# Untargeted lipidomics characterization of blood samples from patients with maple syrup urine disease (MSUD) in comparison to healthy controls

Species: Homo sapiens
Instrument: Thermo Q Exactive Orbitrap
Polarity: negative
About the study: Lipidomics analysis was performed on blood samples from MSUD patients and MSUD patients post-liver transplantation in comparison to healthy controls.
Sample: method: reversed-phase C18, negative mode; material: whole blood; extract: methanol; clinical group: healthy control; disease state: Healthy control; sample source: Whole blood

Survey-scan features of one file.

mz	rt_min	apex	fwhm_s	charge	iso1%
535.359	4.53	2.0e4	13	-	-
179.074	4.53	1.9e4	27	-	-
764.556	4.53	1.8e4	4	-	-
245.067	4.53	1.7e4	3	-	-
752.555	4.53	1.7e4	4	-	-
651.521	4.53	1.5e4	5	-	-
322.086	4.54	2.9e4	35	-	-
217.071	4.54	1.5e4	4	-	-
669.459	4.54	1.5e4	4	-	-
151.039	4.54	1.5e4	4	-	-
303.109	4.55	1.8e4	12	-	-
370.305	4.56	1.6e4	8	-	-
343.176	4.57	1.4e4	4	-	-
709.563	4.57	1.8e4	10	-	-
411.166	4.58	3.2e4	33	-	-
613.396	4.58	1.9e4	5	-	-
876.681	4.58	1.8e4	9	-	-
459.226	4.58	1.8e4	9	-	-
283.119	4.58	1.8e4	11	-	-
743.544	4.58	1.5e4	5	-	-
393.172	4.59	1.3e5	40	-	-
421.203	4.59	8.3e4	37	-	-
535.406	4.59	6.9e4	12	-	-
500.978	4.59	2.9e4	32	-	-
706.636	4.59	2.8e4	13	-	-
595.543	4.59	2.6e4	23	-	-
1405.948	4.59	2.5e4	13	-	-
312.299	4.59	2.3e4	11	-	-
310.178	4.59	2.1e4	6	-	-
341.223	4.59	2.1e4	21	-	-
571.349	4.59	1.9e4	14	-	-
225.025	4.59	1.8e4	9	-	-
437.177	4.59	1.8e4	6	-	-
423.421	4.59	1.7e4	7	-	-
245.895	4.60	4.5e4	45	-	-
582.981	4.60	3.5e4	50	-	-
423.162	4.60	2.3e4	27	-	-
1305.955	4.60	2.2e4	5	-	-
224.028	4.60	2.0e4	20	-	-
288.996	4.60	1.9e4	20	-	-
704.570	4.60	1.9e4	8	-	-
275.150	4.60	1.7e4	11	-	-
259.155	4.60	1.7e4	17	-	-
299.187	4.60	1.7e4	8	-	-
309.280	4.60	1.5e4	8	-	-
673.359	4.61	2.7e4	26	-	-
384.079	4.61	2.5e4	26	-	-
132.867	4.61	2.2e4	28	-	-
324.172	4.61	2.0e4	15	-	-
339.233	4.61	1.6e4	5	-	-
131.034	4.61	1.4e4	4	-	-
659.343	4.61	2.7e4	36	-	-
731.013	4.61	2.2e4	15	-	-
392.309	4.61	2.1e4	11	-	-
599.380	4.61	1.6e4	9	-	-
281.187	4.62	2.3e4	31	-	-
239.202	4.62	1.8e4	23	-	-
299.114	4.62	1.7e4	4	-	-
373.187	4.62	1.7e4	12	-	-
396.146	4.63	1.5e5	38	-	-
407.188	4.63	1.3e5	49	1	24
695.414	4.63	2.2e4	19	-	-
481.302	4.63	2.0e4	11	-	-
200.092	4.63	1.9e4	12	-	-
387.203	4.63	1.9e4	3	-	-
343.140	4.63	1.8e4	8	-	-
363.252	4.63	1.8e4	26	-	-
495.442	4.63	1.5e4	5	-	-
410.162	4.64	1.3e5	46	-	-
424.178	4.64	8.9e4	46	-	-
567.007	4.64	5.4e4	34	-	-
382.131	4.64	4.5e4	43	-	-
664.984	4.64	2.7e4	29	-	-
422.206	4.64	2.4e4	23	-	-
483.152	4.64	2.2e4	26	-	-
229.072	4.64	2.1e4	23	-	-
651.521	4.64	1.9e4	8	-	-
269.140	4.64	1.6e4	5	-	-
495.304	4.65	3.1e4	47	-	-
425.110	4.65	2.2e4	5	-	-
450.297	4.65	1.9e4	11	-	-
195.150	4.65	1.8e4	11	-	-
381.246	4.65	1.7e4	3	-	-
233.103	4.65	1.6e4	11	-	-
327.233	4.65	1.6e4	5	-	-
369.128	4.65	1.1e5	47	-	-
357.060	4.65	1.0e5	52	-	-
355.112	4.65	4.5e4	47	-	-
381.104	4.65	4.2e4	39	-	-
255.088	4.65	2.4e4	39	-	-
397.149	4.65	2.1e4	16	-	-
189.076	4.65	1.8e4	15	-	-
225.025	4.65	1.7e4	13	-	-
361.151	4.65	1.7e4	5	-	-
282.171	4.65	1.7e4	12	-	-
299.099	4.65	1.6e4	11	-	-
275.150	4.65	1.5e4	6	-	-
383.144	4.66	1.2e5	47	1	21
275.114	4.66	2.2e4	18	-	-
247.119	4.66	2.0e4	18	-	-
169.050	4.66	1.9e4	7	-	-
303.109	4.66	1.6e4	6	-	-
321.083	4.67	2.1e5	41	-	-
209.949	4.67	2.0e5	46	-	-
243.899	4.67	1.2e5	43	-	-
397.160	4.67	7.3e4	47	-	-
371.124	4.67	4.5e4	46	-	-
399.155	4.67	2.8e4	45	-	-
746.987	4.67	2.2e4	6	-	-
399.117	4.67	2.2e4	13	-	-
331.177	4.67	2.2e4	10	-	-
315.254	4.67	2.1e4	5	-	-
239.159	4.67	2.0e4	6	-	-
271.155	4.67	1.7e4	8	-	-
253.145	4.67	1.6e4	10	-	-
470.262	4.67	1.6e4	4	-	-
270.168	4.67	1.4e4	3	-	-
197.081	4.68	2.1e4	27	-	-
286.969	4.68	2.0e4	7	-	-
199.061	4.68	1.9e4	14	-	-
404.105	4.68	1.7e4	4	-	-
217.071	4.68	1.6e4	10	-	-
128.034	4.69	2.2e4	24	-	-
200.986	4.69	1.8e4	4	-	-
512.362	4.69	1.5e4	2	-	-
168.033	4.69	1.5e4	3	-	-
303.145	4.69	1.3e4	3	-	-
237.950	4.70	1.9e4	7	-	-
341.109	4.71	8.4e4	8	-	-
379.156	4.71	4.5e4	34	-	-
401.131	4.71	3.1e4	8	-	-
171.014	4.71	1.4e4	4	-	-
146.965	4.71	1.9e5	6	-	-
192.958	4.71	7.2e4	5	-	-
176.980	4.71	5.4e4	5	-	-
219.977	4.71	3.8e4	5	-	-
220.996	4.71	2.9e4	5	-	-
178.978	4.71	2.8e4	7	-	-
204.000	4.71	2.4e4	18	-	-
194.955	4.71	2.4e4	4	-	-
475.175	4.71	2.3e4	5	-	-
403.086	4.71	2.1e4	4	-	-
247.014	4.71	1.8e4	3	-	-
243.953	4.71	1.7e4	5	-	-
191.983	4.71	1.6e4	3	-	-
299.007	4.72	1.1e5	4	-	-
238.969	4.72	6.0e4	7	-	-
174.001	4.72	3.6e4	4	-	-
211.058	4.72	3.2e4	9	-	-
394.175	4.72	2.8e4	30	-	-
202.987	4.72	2.5e4	5	-	-
240.969	4.72	2.4e4	6	-	-
271.941	4.72	2.3e4	3	-	-
198.975	4.72	2.1e4	3	-	-
157.035	4.72	1.9e4	4	-	-
359.015	4.72	1.8e4	3	-	-
274.962	4.72	1.6e4	2	-	-
447.271	4.72	1.6e4	3	-	-
258.985	4.72	1.6e4	3	-	-
318.996	4.72	1.4e4	3	-	-
225.994	4.72	1.3e4	3	-	-
356.965	4.72	1.3e4	2	-	-
283.029	4.73	1.3e5	4	1	17
316.979	4.73	9.9e4	4	-	-
236.992	4.73	8.9e4	4	-	-
143.990	4.73	7.5e4	4	-	-
365.032	4.73	5.5e4	3	-	-
381.010	4.73	5.4e4	3	-	-
317.976	4.73	3.4e4	4	-	-
489.191	4.73	2.4e4	4	-	-
419.240	4.73	2.4e4	5	-	-
400.998	4.73	1.9e4	2	-	-
187.009	4.73	1.7e4	4	-	-
299.044	4.73	1.5e4	5	-	-
503.207	4.73	1.5e4	3	-	-
387.027	4.74	2.2e5	4	1	11
469.030	4.74	8.2e4	38	-	-
398.982	4.74	6.7e4	4	-	-
320.997	4.74	5.4e4	34	-	-
362.982	4.74	3.9e4	3	-	-
280.979	4.74	3.5e4	3	-	-
480.986	4.74	3.4e4	2	-	-
318.974	4.74	3.3e4	4	-	-
400.978	4.74	3.1e4	3	-	-
127.000	4.74	2.8e4	4	-	-
463.013	4.74	2.8e4	3	-	-
154.946	4.74	2.2e4	3	-	-
427.019	4.74	2.1e4	3	-	-
215.005	4.74	2.1e4	4	-	-
444.986	4.74	2.0e4	3	-	-
291.008	4.74	1.8e4	3	-	-
373.011	4.74	1.8e4	2	-	-
209.004	4.74	1.3e4	3	-	-
185.042	4.74	1.2e4	2	-	-
282.948	4.75	7.4e4	2	-	-
171.027	4.75	7.3e4	5	-	-
305.060	4.75	7.1e4	3	-	-
345.016	4.75	6.1e4	3	-	-
348.001	4.75	5.4e4	4	-	-
137.026	4.75	5.2e4	5	-	-
